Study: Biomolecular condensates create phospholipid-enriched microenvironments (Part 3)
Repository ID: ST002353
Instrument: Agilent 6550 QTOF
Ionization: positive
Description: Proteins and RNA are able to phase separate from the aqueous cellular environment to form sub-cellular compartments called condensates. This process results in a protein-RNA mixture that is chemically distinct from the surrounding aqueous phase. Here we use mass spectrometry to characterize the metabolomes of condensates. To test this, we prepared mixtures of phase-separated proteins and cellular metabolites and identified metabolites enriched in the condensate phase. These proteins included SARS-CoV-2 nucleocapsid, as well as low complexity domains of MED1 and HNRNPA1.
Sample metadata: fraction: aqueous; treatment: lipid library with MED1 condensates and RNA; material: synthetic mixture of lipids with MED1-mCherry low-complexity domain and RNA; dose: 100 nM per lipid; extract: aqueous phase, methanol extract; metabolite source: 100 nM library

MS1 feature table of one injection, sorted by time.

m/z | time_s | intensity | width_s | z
342.302 | 60 | 2.4e4 | 22 | -
491.292 | 60 | 2.0e4 | 7 | -
236.128 | 61 | 3.1e4 | 24 | -
440.268 | 61 | 2.4e4 | 10 | -
319.289 | 62 | 1.9e4 | 14 | -
299.223 | 63 | 3.9e4 | 41 | -
336.312 | 63 | 3.0e4 | 9 | -
353.304 | 63 | 2.5e4 | 23 | -
358.297 | 63 | 2.1e4 | 23 | -
386.328 | 63 | 2.1e4 | 20 | -
301.207 | 63 | 1.8e4 | 18 | -
337.314 | 63 | 1.6e4 | 15 | -
364.343 | 63 | 1.6e4 | 4 | -
934.640 | 64 | 4.3e4 | 21 | 1
492.323 | 64 | 4.1e4 | 18 | -
380.337 | 64 | 4.0e4 | 16 | -
372.239 | 64 | 3.6e4 | 24 | -
342.227 | 64 | 3.5e4 | 42 | -
328.287 | 64 | 2.4e4 | 25 | -
381.337 | 64 | 2.2e4 | 18 | -
408.368 | 64 | 2.2e4 | 12 | -
318.227 | 64 | 1.8e4 | 15 | -
466.411 | 64 | 1.8e4 | 8 | -
250.182 | 64 | 1.7e4 | 15 | -
384.349 | 64 | 1.5e4 | 13 | -
460.294 | 65 | 3.4e4 | 14 | -
452.395 | 65 | 3.3e4 | 15 | -
706.453 | 65 | 2.8e4 | 22 | -
794.635 | 65 | 2.5e4 | 18 | -
298.278 | 65 | 1.8e4 | 15 | -
341.270 | 66 | 2.9e4 | 25 | -
903.378 | 66 | 2.8e4 | 14 | -
300.255 | 66 | 2.6e4 | 25 | -
344.282 | 66 | 2.4e4 | 22 | -
438.380 | 66 | 2.3e4 | 14 | -
197.117 | 66 | 2.1e4 | 19 | -
309.205 | 66 | 2.0e4 | 21 | -
281.247 | 66 | 2.0e4 | 19 | -
275.163 | 66 | 2.0e4 | 15 | -
219.174 | 66 | 1.9e4 | 24 | -
